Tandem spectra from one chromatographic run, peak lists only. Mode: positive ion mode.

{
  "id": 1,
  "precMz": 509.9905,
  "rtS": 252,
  "mass": [89.058, 102.065, 133.087, 166.089, 237.954, 268.995, 411.662, 499.497, 507.500, 508.003],
  "ab": [46, 27, 26, 25, 31, 33, 26, 26, 100, 26]
}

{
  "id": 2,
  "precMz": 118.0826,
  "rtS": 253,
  "mass": [99.944, 101.027, 118.085],
  "ab": [11, 9, 100]
}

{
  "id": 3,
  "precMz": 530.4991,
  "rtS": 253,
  "mass": [89.059, 133.084, 200.131, 339.986, 364.404, 451.487, 465.126, 506.009, 507.489, 525.276],
  "ab": [96, 100, 40, 40, 35, 42, 34, 40, 71, 44]
}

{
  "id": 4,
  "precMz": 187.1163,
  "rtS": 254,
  "mass": [146.108, 187.119],
  "ab": [8, 100]
}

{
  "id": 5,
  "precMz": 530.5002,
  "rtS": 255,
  "mass": [87.046, 133.084, 167.072, 182.049, 233.070, 266.842, 315.119, 340.353, 364.802, 507.504],
  "ab": [40, 86, 35, 34, 47, 43, 40, 41, 35, 100]
}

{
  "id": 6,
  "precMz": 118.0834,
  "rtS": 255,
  "mass": [118.035, 118.085],
  "ab": [15, 100]
}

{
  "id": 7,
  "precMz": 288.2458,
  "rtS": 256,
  "mass": [107.068, 175.015, 184.187, 223.048, 223.225, 235.214, 244.030, 252.230, 257.933, 269.196],
  "ab": [38, 25, 32, 21, 19, 21, 35, 100, 21, 26]
}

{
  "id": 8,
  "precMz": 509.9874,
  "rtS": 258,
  "mass": [177.111, 227.926, 253.958, 399.145, 442.499, 451.489, 454.808, 498.496, 507.293, 507.499],
  "ab": [28, 23, 26, 22, 21, 31, 21, 61, 52, 100]
}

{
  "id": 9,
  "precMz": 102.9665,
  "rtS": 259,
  "mass": [79.522, 84.956, 84.977, 85.138],
  "ab": [39, 100, 12, 10]
}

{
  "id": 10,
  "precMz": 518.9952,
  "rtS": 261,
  "mass": [207.052, 323.246, 443.242, 444.474, 498.498, 498.583, 507.499, 507.997, 510.438, 517.281],
  "ab": [25, 25, 28, 30, 38, 28, 100, 43, 26, 26]
}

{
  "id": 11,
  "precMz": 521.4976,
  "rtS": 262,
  "mass": [118.096, 186.985, 323.655, 326.995, 384.869, 479.835, 498.505, 507.491, 508.006, 519.012],
  "ab": [40, 57, 48, 51, 42, 41, 100, 100, 50, 50]
}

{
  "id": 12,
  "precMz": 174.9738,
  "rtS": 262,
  "mass": [114.088, 115.039, 137.967, 151.950, 155.103, 156.972, 169.951, 174.972],
  "ab": [19, 16, 15, 15, 7, 24, 13, 100]
}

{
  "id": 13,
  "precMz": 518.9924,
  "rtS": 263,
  "mass": [155.096, 186.992, 314.164, 331.370, 479.305, 498.490, 499.000, 501.440, 507.496, 517.292],
  "ab": [17, 12, 15, 13, 12, 22, 14, 13, 100, 15]
}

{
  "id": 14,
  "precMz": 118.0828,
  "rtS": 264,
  "mass": [98.984, 118.087],
  "ab": [8, 100]
}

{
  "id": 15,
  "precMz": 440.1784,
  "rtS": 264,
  "mass": [155.072, 195.139, 200.078, 217.155, 232.995, 275.003, 293.018, 409.037, 410.115, 419.889],
  "ab": [59, 63, 68, 85, 68, 100, 60, 56, 72, 82]
}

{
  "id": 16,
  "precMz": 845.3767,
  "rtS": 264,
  "mass": [375.053, 493.326, 539.152, 651.389, 669.361, 670.372, 692.356, 766.913, 808.002, 814.704],
  "ab": [100, 97, 48, 52, 78, 65, 51, 57, 53, 59]
}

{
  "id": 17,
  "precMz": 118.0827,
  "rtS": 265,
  "mass": [80.126, 82.970, 118.086],
  "ab": [3, 12, 100]
}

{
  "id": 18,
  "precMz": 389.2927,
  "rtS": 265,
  "mass": [103.079, 118.087, 123.043, 146.078, 173.131, 270.243, 282.880, 292.889, 319.885, 352.873],
  "ab": [15, 18, 15, 37, 16, 100, 13, 16, 15, 13]
}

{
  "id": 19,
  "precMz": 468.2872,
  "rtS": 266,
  "mass": [89.060, 103.074, 191.126, 302.226, 363.198, 381.021, 399.344, 451.162, 453.182, 457.151],
  "ab": [42, 100, 35, 39, 38, 38, 36, 41, 56, 40]
}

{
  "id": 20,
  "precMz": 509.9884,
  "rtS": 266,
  "mass": [140.068, 147.100, 277.120, 374.885, 376.381, 404.887, 405.259, 449.981, 498.488, 507.497],
  "ab": [25, 40, 32, 29, 31, 26, 27, 25, 29, 100]
}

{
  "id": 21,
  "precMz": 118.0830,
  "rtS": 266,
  "mass": [118.034, 118.085],
  "ab": [18, 100]
}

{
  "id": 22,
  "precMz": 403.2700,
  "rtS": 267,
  "mass": [226.217, 270.242, 271.248],
  "ab": [4, 100, 23]
}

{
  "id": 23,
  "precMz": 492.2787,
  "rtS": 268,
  "mass": [95.047, 179.101, 246.151, 272.188, 275.166, 279.228, 334.177, 423.228, 489.279, 489.777],
  "ab": [75, 75, 88, 100, 74, 72, 83, 70, 81, 86]
}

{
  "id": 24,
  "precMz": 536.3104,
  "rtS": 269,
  "mass": [89.078, 103.079, 117.090, 147.104, 224.135, 288.681, 390.029, 397.886, 534.060, 536.316],
  "ab": [17, 26, 31, 40, 20, 18, 19, 22, 20, 100]
}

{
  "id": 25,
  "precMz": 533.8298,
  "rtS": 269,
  "mass": [103.073, 117.089, 135.048, 147.103, 209.144, 251.015, 283.173, 305.841, 335.184, 527.006],
  "ab": [100, 46, 34, 55, 31, 48, 33, 35, 44, 30]
}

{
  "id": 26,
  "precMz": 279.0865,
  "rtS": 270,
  "mass": [103.059, 187.027, 201.046, 219.060, 221.155, 225.075, 249.933, 266.946, 279.089],
  "ab": [30, 34, 17, 24, 21, 15, 25, 27, 100]
}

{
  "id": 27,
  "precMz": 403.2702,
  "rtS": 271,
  "mass": [84.051, 226.215, 227.221, 270.240, 271.243, 292.157, 341.905, 367.191, 368.870, 378.353],
  "ab": [7, 44, 7, 100, 15, 6, 10, 10, 7, 7]
}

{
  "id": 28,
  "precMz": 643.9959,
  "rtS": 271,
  "mass": [89.058, 133.101, 240.111, 247.134, 345.286, 418.159, 449.833, 495.106, 517.993, 543.238],
  "ab": [64, 64, 62, 86, 58, 69, 64, 100, 75, 67]
}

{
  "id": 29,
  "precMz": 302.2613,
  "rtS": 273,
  "mass": [183.176, 226.212, 227.215, 236.234, 264.229, 266.248, 267.253, 284.221, 284.257, 302.265],
  "ab": [9, 39, 20, 16, 21, 100, 15, 13, 20, 12]
}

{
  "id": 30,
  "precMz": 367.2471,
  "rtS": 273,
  "mass": [128.030, 177.094, 215.895, 263.082, 284.163, 291.896, 312.931, 321.245, 336.909, 365.136],
  "ab": [100, 75, 77, 56, 90, 61, 64, 60, 62, 100]
}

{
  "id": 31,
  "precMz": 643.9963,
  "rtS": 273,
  "mass": [89.058, 109.102, 210.127, 307.116, 312.709, 359.409, 361.842, 497.821, 641.926, 642.425],
  "ab": [90, 87, 82, 87, 100, 87, 98, 88, 82, 99]
}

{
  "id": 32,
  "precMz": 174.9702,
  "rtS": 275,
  "mass": [96.999, 156.962, 174.972],
  "ab": [23, 16, 100]
}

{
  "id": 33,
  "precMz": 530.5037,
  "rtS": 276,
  "mass": [206.133, 291.190, 400.079, 401.793, 448.754, 455.507, 498.496, 499.004, 507.511, 509.981],
  "ab": [55, 46, 47, 44, 39, 44, 74, 41, 100, 41]
}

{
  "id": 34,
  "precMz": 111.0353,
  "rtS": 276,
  "mass": [88.022, 88.038, 96.926, 100.030],
  "ab": [73, 76, 70, 100]
}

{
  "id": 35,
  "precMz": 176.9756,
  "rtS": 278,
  "mass": [115.945, 116.965, 122.076, 130.999, 137.135, 158.967, 159.966, 171.037, 175.019, 176.979],
  "ab": [65, 38, 22, 38, 44, 60, 100, 32, 38, 73]
}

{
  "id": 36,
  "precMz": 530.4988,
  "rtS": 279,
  "mass": [101.058, 103.074, 117.091, 133.085, 147.106, 161.118, 177.109, 191.125, 498.497, 507.501],
  "ab": [37, 100, 34, 53, 36, 43, 42, 40, 40, 60]
}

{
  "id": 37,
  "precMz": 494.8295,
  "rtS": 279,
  "mass": [103.075, 117.094, 147.116, 177.108, 178.131, 205.141, 253.162, 284.692, 399.353, 430.274],
  "ab": [100, 51, 23, 31, 37, 27, 32, 30, 25, 24]
}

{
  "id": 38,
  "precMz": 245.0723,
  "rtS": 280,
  "mass": [86.038, 223.016, 224.754],
  "ab": [32, 100, 39]
}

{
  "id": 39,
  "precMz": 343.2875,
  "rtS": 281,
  "mass": [191.108, 226.208, 236.123, 240.231, 241.230, 281.245, 308.903, 313.905, 331.933, 341.261],
  "ab": [7, 9, 8, 100, 16, 7, 8, 8, 9, 11]
}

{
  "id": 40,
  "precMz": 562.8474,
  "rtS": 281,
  "mass": [103.073, 117.092, 193.082, 195.111, 204.139, 218.083, 226.894, 231.138, 281.192, 560.370],
  "ab": [91, 100, 36, 36, 43, 38, 41, 51, 38, 41]
}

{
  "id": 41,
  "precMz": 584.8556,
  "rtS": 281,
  "mass": [103.073, 131.111, 133.085, 147.097, 191.125, 219.103, 233.171, 235.150, 430.710, 566.937],
  "ab": [80, 30, 76, 100, 33, 27, 30, 31, 27, 30]
}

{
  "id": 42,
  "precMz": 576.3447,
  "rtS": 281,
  "mass": [89.059, 103.076, 117.089, 133.093, 177.111, 517.314, 537.325, 565.329, 573.369, 574.805],
  "ab": [46, 96, 100, 27, 74, 28, 28, 29, 30, 32]
}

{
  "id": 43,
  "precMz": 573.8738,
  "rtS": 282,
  "mass": [89.056, 103.076, 117.091, 133.081, 159.101, 273.843, 404.790, 497.351, 551.346, 553.014],
  "ab": [93, 59, 65, 100, 45, 43, 46, 46, 51, 54]
}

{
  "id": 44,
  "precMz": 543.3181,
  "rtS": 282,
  "mass": [352.363, 366.878, 405.008, 415.759, 423.454, 429.005, 429.358, 509.022, 540.855, 541.349],
  "ab": [54, 60, 50, 72, 63, 50, 48, 55, 100, 82]
}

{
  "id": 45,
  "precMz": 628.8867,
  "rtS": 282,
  "mass": [102.065, 147.104, 161.121, 169.083, 234.147, 443.871, 484.472, 553.791, 571.322, 628.892],
  "ab": [43, 100, 35, 33, 36, 38, 46, 36, 39, 90]
}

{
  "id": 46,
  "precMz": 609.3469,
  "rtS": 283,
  "mass": [89.058, 103.075, 117.092, 233.067, 270.109, 408.315, 557.236, 574.954, 606.885, 607.388],
  "ab": [54, 60, 55, 57, 72, 51, 66, 58, 87, 100]
}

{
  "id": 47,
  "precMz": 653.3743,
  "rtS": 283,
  "mass": [87.060, 133.085, 147.107, 178.065, 253.163, 362.806, 450.816, 463.417, 650.357, 651.410],
  "ab": [48, 79, 56, 50, 46, 51, 49, 46, 55, 100]
}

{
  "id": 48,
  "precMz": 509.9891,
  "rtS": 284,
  "mass": [117.107, 175.094, 175.985, 177.114, 408.161, 491.204, 498.491, 507.496, 508.001, 508.260],
  "ab": [28, 21, 20, 45, 25, 23, 100, 86, 30, 27]
}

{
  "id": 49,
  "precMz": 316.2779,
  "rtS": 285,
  "mass": [88.036, 149.061, 214.215, 221.920, 250.253, 278.249, 280.265, 281.263, 296.917, 298.273],
  "ab": [13, 27, 14, 18, 20, 24, 100, 28, 13, 28]
}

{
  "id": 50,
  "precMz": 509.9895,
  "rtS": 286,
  "mass": [117.093, 145.088, 177.108, 200.102, 369.894, 493.394, 498.506, 507.498, 508.001, 508.257],
  "ab": [25, 21, 24, 21, 22, 21, 50, 100, 37, 26]
}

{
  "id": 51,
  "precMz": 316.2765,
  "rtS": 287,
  "mass": [250.250, 260.242, 271.087, 276.913, 280.263, 281.268, 291.029, 291.695, 298.278, 316.279],
  "ab": [27, 17, 12, 19, 100, 13, 12, 18, 31, 16]
}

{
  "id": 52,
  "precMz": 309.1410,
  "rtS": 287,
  "mass": [159.079, 161.059, 162.064, 221.057, 229.089, 234.075, 235.074, 249.125, 267.102, 268.093],
  "ab": [33, 41, 100, 29, 27, 27, 36, 46, 60, 49]
}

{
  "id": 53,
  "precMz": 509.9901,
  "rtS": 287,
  "mass": [89.060, 95.010, 235.111, 334.851, 493.241, 498.486, 499.013, 507.501, 507.530, 508.001],
  "ab": [42, 36, 35, 36, 48, 44, 44, 100, 56, 37]
}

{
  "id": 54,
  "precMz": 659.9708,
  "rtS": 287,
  "mass": [133.084, 146.089, 177.111, 186.834, 210.112, 227.126, 366.919, 478.334, 652.628, 659.974],
  "ab": [50, 33, 100, 27, 55, 25, 31, 26, 26, 26]
}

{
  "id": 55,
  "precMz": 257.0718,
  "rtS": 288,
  "mass": [208.773, 212.074, 239.163, 248.034],
  "ab": [27, 53, 82, 100]
}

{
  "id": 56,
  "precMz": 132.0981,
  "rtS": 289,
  "mass": [86.095, 109.030, 113.964, 114.968, 115.009],
  "ab": [26, 26, 100, 20, 18]
}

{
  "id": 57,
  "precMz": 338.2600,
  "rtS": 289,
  "mass": [97.064, 202.106, 254.873, 276.940, 279.050, 297.894, 302.870, 310.915, 318.989, 334.911],
  "ab": [100, 78, 68, 80, 88, 89, 97, 70, 72, 75]
}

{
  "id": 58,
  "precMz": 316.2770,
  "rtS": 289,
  "mass": [197.188, 250.254, 278.246, 280.263, 281.267, 298.274],
  "ab": [5, 11, 5, 100, 22, 28]
}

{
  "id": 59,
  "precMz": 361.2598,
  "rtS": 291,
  "mass": [87.086, 226.182, 226.215, 227.218, 301.904, 304.939, 307.845, 341.953, 343.226, 359.236],
  "ab": [9, 6, 100, 27, 7, 6, 10, 6, 6, 7]
}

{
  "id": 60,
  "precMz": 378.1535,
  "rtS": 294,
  "mass": [240.229, 259.190, 261.114, 277.157, 284.185, 344.180, 360.148, 360.370, 361.155, 362.188],
  "ab": [6, 6, 5, 6, 8, 9, 100, 8, 20, 9]
}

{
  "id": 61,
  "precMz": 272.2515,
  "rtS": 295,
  "mass": [183.170, 187.057, 195.927, 225.233, 235.202, 237.006, 243.150, 254.247, 255.252, 272.252],
  "ab": [18, 24, 17, 19, 22, 22, 16, 100, 45, 22]
}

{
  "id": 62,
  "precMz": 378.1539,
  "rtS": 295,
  "mass": [177.985, 202.105, 240.227, 250.149, 288.180, 296.995, 332.889, 360.149, 361.158, 362.147],
  "ab": [9, 8, 17, 10, 12, 9, 8, 100, 25, 9]
}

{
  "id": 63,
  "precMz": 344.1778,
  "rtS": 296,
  "mass": [162.020, 203.058, 240.230, 241.242, 287.203, 317.917, 325.245, 326.252, 327.188, 333.403],
  "ab": [100, 9, 24, 8, 17, 11, 11, 7, 9, 9]
}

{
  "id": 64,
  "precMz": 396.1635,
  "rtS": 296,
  "mass": [183.017, 223.139, 279.230, 301.904, 325.143, 360.155, 378.159, 379.163, 380.155, 393.229],
  "ab": [6, 8, 5, 8, 5, 34, 100, 22, 6, 8]
}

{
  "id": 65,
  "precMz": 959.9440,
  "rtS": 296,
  "mass": [207.061, 586.717, 595.214, 617.675, 664.192, 747.284, 757.220, 769.121, 782.082, 912.669],
  "ab": [41, 51, 48, 48, 58, 51, 40, 40, 39, 100]
}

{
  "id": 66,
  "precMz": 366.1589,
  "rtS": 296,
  "mass": [86.037, 149.136, 231.044, 234.863, 242.083, 298.097, 298.138, 305.259, 347.274, 356.223],
  "ab": [100, 70, 56, 75, 55, 60, 91, 64, 56, 78]
}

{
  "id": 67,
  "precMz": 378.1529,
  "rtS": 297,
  "mass": [125.063, 239.205, 255.102, 320.373, 323.849, 341.230, 360.007, 360.367, 369.256, 376.189],
  "ab": [46, 49, 76, 82, 48, 52, 48, 100, 55, 73]
}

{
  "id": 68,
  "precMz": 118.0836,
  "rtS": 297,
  "mass": [100.036, 101.000, 118.087],
  "ab": [11, 9, 100]
}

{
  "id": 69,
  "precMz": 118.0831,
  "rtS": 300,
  "mass": [115.525, 118.085],
  "ab": [5, 100]
}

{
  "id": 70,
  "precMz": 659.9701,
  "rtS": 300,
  "mass": [87.044, 89.057, 117.090, 133.085, 243.152, 430.453, 494.595, 581.672, 601.214, 607.745],
  "ab": [42, 100, 28, 62, 39, 26, 33, 27, 33, 25]
}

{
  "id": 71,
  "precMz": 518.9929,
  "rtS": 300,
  "mass": [89.058, 103.072, 133.084, 157.081, 450.829, 454.337, 498.492, 500.235, 507.495, 517.304],
  "ab": [49, 49, 42, 21, 25, 24, 70, 25, 100, 36]
}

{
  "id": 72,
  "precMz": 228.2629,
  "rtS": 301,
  "mass": [99.988, 110.111, 221.027],
  "ab": [84, 100, 72]
}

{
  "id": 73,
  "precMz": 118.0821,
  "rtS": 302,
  "mass": [82.011, 99.945],
  "ab": [100, 73]
}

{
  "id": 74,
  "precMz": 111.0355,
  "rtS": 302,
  "mass": [79.016, 88.022, 89.019, 92.939, 97.025, 109.106],
  "ab": [100, 28, 34, 30, 57, 6]
}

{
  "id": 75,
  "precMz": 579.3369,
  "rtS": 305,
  "mass": [89.059, 103.074, 117.090, 124.079, 133.085, 177.112, 199.126, 221.135, 576.343, 577.371],
  "ab": [60, 23, 31, 26, 100, 57, 20, 30, 34, 19]
}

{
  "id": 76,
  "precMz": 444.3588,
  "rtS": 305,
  "mass": [89.062, 140.094, 147.101, 161.122, 226.227, 239.150, 307.260, 325.271, 355.797, 444.365],
  "ab": [11, 14, 11, 12, 12, 11, 11, 14, 11, 100]
}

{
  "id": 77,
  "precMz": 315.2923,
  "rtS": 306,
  "mass": [107.084, 149.061, 254.246, 255.248, 259.889, 259.925, 281.881, 285.955, 287.245, 298.267],
  "ab": [30, 17, 100, 40, 15, 14, 32, 11, 17, 42]
}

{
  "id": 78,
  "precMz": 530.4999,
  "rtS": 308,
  "mass": [89.058, 102.065, 133.084, 177.108, 283.178, 284.686, 472.946, 498.496, 498.983, 507.511],
  "ab": [26, 45, 100, 33, 26, 19, 21, 37, 24, 23]
}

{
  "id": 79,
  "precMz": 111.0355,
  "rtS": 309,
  "mass": [74.977, 88.023, 90.006, 97.027],
  "ab": [59, 100, 76, 55]
}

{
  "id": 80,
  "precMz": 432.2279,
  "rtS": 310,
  "mass": [119.085, 120.086, 133.068, 135.079, 175.044, 281.140, 300.111, 367.146, 415.212, 416.215],
  "ab": [100, 9, 10, 46, 9, 29, 15, 33, 90, 25]
}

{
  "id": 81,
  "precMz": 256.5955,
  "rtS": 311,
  "mass": [119.083, 135.079, 140.984, 156.043, 169.051, 178.059, 227.082, 236.090, 245.093, 254.100],
  "ab": [29, 58, 23, 24, 32, 37, 35, 50, 100, 55]
}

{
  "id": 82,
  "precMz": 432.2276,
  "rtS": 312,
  "mass": [119.085, 135.079, 233.074, 281.140, 282.147, 300.106, 367.149, 367.651, 415.212, 416.216],
  "ab": [100, 31, 8, 22, 7, 9, 13, 12, 73, 11]
}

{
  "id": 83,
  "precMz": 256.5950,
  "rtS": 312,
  "mass": [107.085, 135.079, 160.046, 169.052, 191.030, 236.088, 245.093, 247.086, 251.065, 254.100],
  "ab": [21, 22, 16, 44, 18, 29, 29, 15, 15, 100]
}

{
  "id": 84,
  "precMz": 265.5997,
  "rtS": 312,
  "mass": [107.083, 135.073, 169.055, 219.137, 236.088, 245.098, 246.972, 248.938, 254.098, 255.108],
  "ab": [8, 11, 22, 19, 59, 30, 9, 25, 100, 30]
}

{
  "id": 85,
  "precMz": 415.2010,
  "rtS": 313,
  "mass": [103.037, 107.084, 119.085, 119.110, 120.087, 135.079, 171.063, 338.892, 342.203, 345.212],
  "ab": [9, 18, 100, 15, 17, 31, 9, 11, 9, 9]
}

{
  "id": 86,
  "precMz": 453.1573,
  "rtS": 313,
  "mass": [117.088, 177.109, 209.780, 212.903, 258.818, 267.820, 290.155, 390.748, 410.222, 428.279],
  "ab": [100, 67, 76, 58, 66, 70, 49, 72, 66, 53]
}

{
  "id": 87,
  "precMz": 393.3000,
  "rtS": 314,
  "mass": [95.058, 126.056, 160.094, 248.205, 268.259, 290.248, 317.206, 321.110, 335.304, 390.803],
  "ab": [20, 29, 20, 21, 47, 100, 27, 20, 97, 22]
}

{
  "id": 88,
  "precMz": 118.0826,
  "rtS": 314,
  "mass": [76.931],
  "ab": [100]
}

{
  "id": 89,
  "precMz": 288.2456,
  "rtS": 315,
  "mass": [93.076, 106.083, 201.152, 212.896, 220.928, 224.887, 228.907, 246.913, 256.151, 269.921],
  "ab": [85, 76, 100, 87, 76, 93, 88, 92, 99, 92]
}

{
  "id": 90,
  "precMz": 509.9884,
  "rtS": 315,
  "mass": [124.080, 133.087, 177.121, 298.928, 384.838, 399.809, 454.942, 480.481, 498.495, 507.495],
  "ab": [45, 81, 39, 47, 47, 44, 57, 41, 92, 100]
}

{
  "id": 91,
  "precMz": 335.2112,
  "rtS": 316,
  "mass": [128.067, 183.171, 245.071, 279.878, 296.148, 296.921, 306.665, 318.915, 320.907, 333.216],
  "ab": [44, 100, 38, 59, 31, 40, 57, 30, 53, 60]
}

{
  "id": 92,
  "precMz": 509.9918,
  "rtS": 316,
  "mass": [103.074, 146.093, 147.106, 161.070, 391.244, 433.951, 498.495, 507.493, 507.821, 508.010],
  "ab": [70, 30, 28, 28, 30, 33, 37, 100, 28, 33]
}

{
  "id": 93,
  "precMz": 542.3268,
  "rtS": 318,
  "mass": [89.058, 158.093, 262.132, 369.372, 379.813, 466.727, 498.490, 507.496, 507.996, 542.332],
  "ab": [14, 8, 8, 8, 8, 10, 14, 29, 13, 100]
}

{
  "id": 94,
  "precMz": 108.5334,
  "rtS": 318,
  "mass": [79.017, 90.526, 98.014, 98.511, 99.286, 99.512, 99.531],
  "ab": [9, 51, 30, 100, 4, 21, 13]
}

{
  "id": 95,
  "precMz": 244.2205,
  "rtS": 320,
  "mass": [95.084, 224.956, 227.202, 227.930, 229.083],
  "ab": [88, 100, 84, 21, 71]
}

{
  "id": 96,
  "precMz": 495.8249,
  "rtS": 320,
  "mass": [89.056, 103.073, 117.090, 119.087, 139.076, 161.116, 259.168, 401.257, 493.236, 494.026],
  "ab": [78, 27, 100, 27, 28, 67, 28, 28, 26, 31]
}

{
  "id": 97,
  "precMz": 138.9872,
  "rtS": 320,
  "mass": [84.959, 101.949, 102.969, 120.981, 138.989],
  "ab": [72, 31, 100, 8, 92]
}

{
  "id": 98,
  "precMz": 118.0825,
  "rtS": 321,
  "mass": [107.517],
  "ab": [100]
}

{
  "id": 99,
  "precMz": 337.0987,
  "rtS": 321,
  "mass": [97.099, 133.058, 216.072, 273.211, 295.924, 298.303, 321.218, 335.174, 335.218, 337.104],
  "ab": [4, 4, 3, 2, 3, 4, 2, 4, 12, 100]
}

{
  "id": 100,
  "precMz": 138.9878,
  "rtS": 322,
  "mass": [84.959, 120.979, 121.042, 121.851, 122.927],
  "ab": [82, 100, 31, 10, 15]
}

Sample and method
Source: Homo sapiens
Mass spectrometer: maXis
Sample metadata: extract: ethanol-water 1:1; material: facial skin swab; clinical group: healthy; method: C18 reverse phase, ESI positive, maXis
Data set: Shiseido skin samples
Accession: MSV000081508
